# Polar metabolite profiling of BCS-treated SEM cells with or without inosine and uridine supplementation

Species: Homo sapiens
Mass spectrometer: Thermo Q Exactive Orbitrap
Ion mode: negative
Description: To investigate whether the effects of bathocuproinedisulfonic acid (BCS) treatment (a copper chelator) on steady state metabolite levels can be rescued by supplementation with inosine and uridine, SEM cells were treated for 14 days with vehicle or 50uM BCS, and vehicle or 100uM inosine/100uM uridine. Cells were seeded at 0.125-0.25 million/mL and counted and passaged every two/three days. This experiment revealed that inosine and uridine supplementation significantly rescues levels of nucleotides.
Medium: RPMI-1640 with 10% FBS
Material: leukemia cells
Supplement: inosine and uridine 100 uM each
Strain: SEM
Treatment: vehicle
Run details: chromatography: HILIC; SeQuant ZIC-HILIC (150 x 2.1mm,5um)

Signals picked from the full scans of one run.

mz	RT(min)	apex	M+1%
87.009	6.04	7.8e5	-
381.048	6.04	2.6e5	-
394.915	6.06	2.7e5	-
159.016	6.06	1.2e5	-
141.019	6.08	3.9e5	-
337.042	6.08	3.3e5	-
96.009	6.08	1.0e5	-
355.052	6.10	8.3e5	11
362.042	6.10	6.8e5	-
302.052	6.10	2.5e5	-
856.888	6.10	1.6e5	-
395.022	6.10	1.6e5	-
338.973	6.10	1.1e5	-
382.965	6.12	6.7e5	-
245.030	6.12	3.3e5	-
320.063	6.12	3.1e5	-
189.005	6.12	3.0e5	-
293.032	6.12	2.0e5	-
115.078	6.12	1.5e5	-
109.042	6.12	1.1e5	-
116.984	6.12	1.1e5	-
86.025	6.12	8.9e4	-
247.027	6.14	8.9e5	-
71.014	6.14	7.3e5	-
236.005	6.14	5.6e5	-
201.026	6.14	4.5e5	-
203.038	6.14	4.0e5	-
407.063	6.14	3.0e5	-
315.035	6.14	2.7e5	33
261.042	6.14	2.6e5	-
291.053	6.14	1.9e5	-
490.953	6.14	1.8e5	-
274.057	6.14	1.7e5	-
129.057	6.14	1.4e5	-
393.049	6.14	1.4e5	-
72.993	6.14	1.3e5	-
145.052	6.14	1.2e5	-
119.036	6.16	1.6e6	-
287.041	6.16	6.9e5	-
291.036	6.16	6.3e5	-
189.041	6.16	6.1e5	-
274.025	6.16	4.5e5	-
158.015	6.16	3.9e5	-
203.057	6.16	3.6e5	-
110.026	6.16	3.5e5	-
389.053	6.16	3.1e5	-
288.975	6.16	2.7e5	-
246.030	6.16	2.3e5	-
201.982	6.16	2.2e5	-
377.072	6.16	2.0e5	-
372.026	6.16	1.7e5	-
439.046	6.16	1.2e5	-
446.061	6.16	1.1e5	-
102.028	6.16	9.3e4	-
609.978	6.16	9.2e4	-
207.052	6.18	7.6e5	-
333.046	6.18	7.6e5	-
377.053	6.18	5.1e5	-
447.059	6.18	4.3e5	-
555.021	6.18	3.4e5	-
116.037	6.18	3.3e5	-
431.064	6.18	3.2e5	-
273.025	6.18	2.3e5	-
137.037	6.18	1.8e5	-
317.052	6.18	1.5e5	-
331.048	6.18	1.2e5	-
389.073	6.18	1.2e5	-
286.919	6.18	1.2e5	-
451.089	6.18	1.2e5	-
417.068	6.18	1.2e5	-
291.008	6.18	9.7e4	-
172.026	6.20	1.6e6	-
231.051	6.20	1.3e6	11
142.016	6.20	5.7e5	-
127.005	6.20	5.3e5	-
88.004	6.20	3.5e5	-
699.011	6.20	2.1e5	-
517.100	6.20	1.9e5	-
573.091	6.20	1.8e5	-
475.054	6.20	1.8e5	-
137.026	6.20	1.5e5	-
318.052	6.20	1.5e5	-
367.989	6.20	1.4e5	-
657.035	6.20	1.4e5	-
121.001	6.20	1.3e5	-
359.062	6.20	1.2e5	-
430.068	6.20	1.1e5	-
126.987	6.20	1.1e5	-
503.048	6.22	4.4e5	-
113.026	6.22	3.0e5	-
535.111	6.22	1.7e5	-
306.055	6.22	1.4e5	-
502.052	6.22	1.3e5	-
131.000	6.22	1.1e5	-
423.078	6.22	1.0e5	-
188.102	6.22	9.1e4	-
518.963	6.24	2.7e5	-
345.064	6.24	2.0e5	-
156.031	6.24	1.1e5	-
202.041	6.24	9.6e4	-
